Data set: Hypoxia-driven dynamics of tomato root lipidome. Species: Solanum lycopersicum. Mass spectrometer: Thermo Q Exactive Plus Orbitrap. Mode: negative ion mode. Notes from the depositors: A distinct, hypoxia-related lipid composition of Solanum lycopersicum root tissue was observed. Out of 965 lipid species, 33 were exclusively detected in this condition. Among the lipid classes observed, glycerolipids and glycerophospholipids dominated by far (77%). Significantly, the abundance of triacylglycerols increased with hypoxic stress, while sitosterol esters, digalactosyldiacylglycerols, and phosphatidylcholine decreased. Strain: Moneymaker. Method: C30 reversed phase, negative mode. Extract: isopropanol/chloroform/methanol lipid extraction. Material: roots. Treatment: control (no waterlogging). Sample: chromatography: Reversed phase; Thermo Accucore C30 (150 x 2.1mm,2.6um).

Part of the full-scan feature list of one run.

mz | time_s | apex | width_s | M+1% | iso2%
112.9807 | 821 | 1.7e5 | 31 | - | -
115.9151 | 821 | 1.7e5 | 30 | - | -
333.8561 | 821 | 1.5e5 | 21 | - | -
198.8637 | 821 | 1.4e5 | 19 | - | -
119.9230 | 821 | 1.3e5 | 25 | - | -
210.9159 | 821 | 1.2e5 | 24 | - | -
585.4098 | 821 | 1.2e5 | 13 | 48 | -
200.8507 | 821 | 1.1e5 | 21 | - | -
764.5232 | 821 | 1.0e5 | 11 | 57 | -
135.8936 | 821 | 9.4e4 | 22 | - | -
159.8929 | 821 | 9.2e4 | 40 | - | -
629.1269 | 821 | 8.9e4 | 21 | - | -
304.8986 | 821 | 8.7e4 | 19 | - | -
115.9406 | 821 | 8.7e4 | 27 | - | -
338.8577 | 821 | 8.2e4 | 21 | - | -
340.8599 | 821 | 7.3e4 | 19 | - | -
214.9088 | 821 | 7.0e4 | 24 | - | -
228.8535 | 821 | 6.7e4 | 19 | - | -
598.1913 | 821 | 6.2e4 | 26 | - | -
583.1370 | 821 | 5.9e4 | 22 | - | -
206.8827 | 821 | 5.7e4 | 36 | - | -
784.5139 | 821 | 5.6e4 | 16 | - | -
226.9782 | 822 | 3.1e5 | 22 | - | -
160.9174 | 822 | 2.7e5 | 22 | - | -
256.9064 | 822 | 2.5e5 | 19 | - | -
134.9206 | 822 | 2.3e5 | 37 | - | -
101.9400 | 822 | 1.4e5 | 27 | - | -
159.0406 | 822 | 1.3e5 | 10 | - | -
417.8759 | 822 | 1.3e5 | 21 | 42 | -
160.9345 | 822 | 1.2e5 | 27 | - | -
770.5351 | 822 | 1.2e5 | 18 | 46 | -
274.8959 | 822 | 1.1e5 | 22 | - | -
228.9055 | 822 | 1.1e5 | 25 | - | -
257.9084 | 822 | 7.9e4 | 35 | - | -
116.9689 | 822 | 7.8e4 | 28 | - | -
332.8554 | 822 | 7.4e4 | 22 | - | -
144.9798 | 822 | 7.4e4 | 11 | - | -
142.9279 | 824 | 6.3e5 | 14 | - | -
189.9204 | 824 | 5.3e5 | 37 | - | -
199.8504 | 824 | 4.2e5 | 21 | - | -
213.9103 | 824 | 2.6e5 | 24 | - | -
131.9144 | 824 | 2.5e5 | 37 | - | -
118.9351 | 824 | 2.0e5 | 25 | - | -
341.8575 | 824 | 1.7e5 | 25 | - | -
101.9227 | 824 | 1.7e5 | 36 | - | -
115.9237 | 824 | 1.6e5 | 32 | - | -
112.9886 | 824 | 1.5e5 | 23 | - | -
157.9000 | 824 | 1.3e5 | 24 | - | -
116.9674 | 824 | 8.3e4 | 24 | - | -
397.3690 | 824 | 6.9e4 | 14 | - | -
112.9978 | 824 | 6.8e4 | 26 | - | -
244.8486 | 824 | 6.5e4 | 13 | - | -
343.8529 | 824 | 5.5e4 | 36 | - | -
259.9007 | 826 | 5.5e5 | 21 | - | -
303.8986 | 826 | 3.6e5 | 21 | - | -
201.8585 | 826 | 2.9e5 | 21 | - | -
336.8557 | 826 | 2.6e5 | 21 | 12 | -
158.9680 | 826 | 1.7e5 | 16 | - | -
334.8548 | 826 | 1.6e5 | 21 | - | -
260.8991 | 826 | 1.5e5 | 18 | - | -
115.9592 | 826 | 1.5e5 | 18 | - | -
330.8571 | 826 | 1.3e5 | 21 | - | -
335.8563 | 826 | 1.0e5 | 21 | - | -
751.5635 | 826 | 9.7e4 | 11 | - | -
437.2059 | 826 | 9.0e4 | 37 | - | -
144.9586 | 826 | 8.9e4 | 25 | - | -
242.9057 | 826 | 8.0e4 | 19 | - | -
116.9231 | 826 | 7.5e4 | 36 | - | -
161.8930 | 826 | 6.4e4 | 41 | - | -
146.9302 | 826 | 6.3e4 | 27 | - | -
202.8568 | 826 | 5.9e4 | 21 | - | -
190.9205 | 826 | 5.7e4 | 30 | - | -
752.5242 | 827 | 4.2e5 | 13 | 45 | 14
643.1789 | 827 | 2.6e5 | 35 | - | -
342.8551 | 827 | 1.4e5 | 33 | - | -
597.4098 | 827 | 8.2e4 | 12 | 44 | -
192.8898 | 827 | 6.5e4 | 13 | - | -
483.1961 | 827 | 5.6e4 | 11 | - | -
144.9777 | 827 | 5.6e4 | 27 | - | -
585.4315 | 829 | 2.1e5 | 12 | 58 | -
597.1889 | 829 | 1.4e5 | 38 | - | -
206.9723 | 829 | 7.7e4 | 29 | - | -
146.9224 | 830 | 3.4e5 | 50 | - | -
764.5461 | 830 | 1.3e5 | 13 | 51 | -
551.1989 | 830 | 9.5e4 | 19 | - | -
248.9604 | 830 | 6.3e4 | 6 | - | -
836.5809 | 834 | 8.5e4 | 16 | 69 | -
950.4913 | 835 | 6.0e4 | 16 | - | -
756.5190 | 837 | 2.7e5 | 16 | 40 | 11
742.5372 | 837 | 7.5e4 | 12 | - | -
127.0387 | 837 | 6.5e4 | 4 | - | -
571.3941 | 838 | 2.0e5 | 11 | 51 | -
870.5484 | 839 | 5.4e4 | 15 | - | -
916.5389 | 839 | 5.5e4 | 14 | 63 | -
951.4905 | 841 | 1.1e5 | 18 | 61 | -
688.4920 | 844 | 2.0e5 | 9 | - | -
770.5350 | 844 | 1.6e5 | 12 | 46 | 17
767.5312 | 846 | 1.0e5 | 9 | 45 | -
797.5424 | 849 | 1.6e5 | 12 | 53 | 9
112.9457 | 850 | 1.4e5 | 14 | - | -
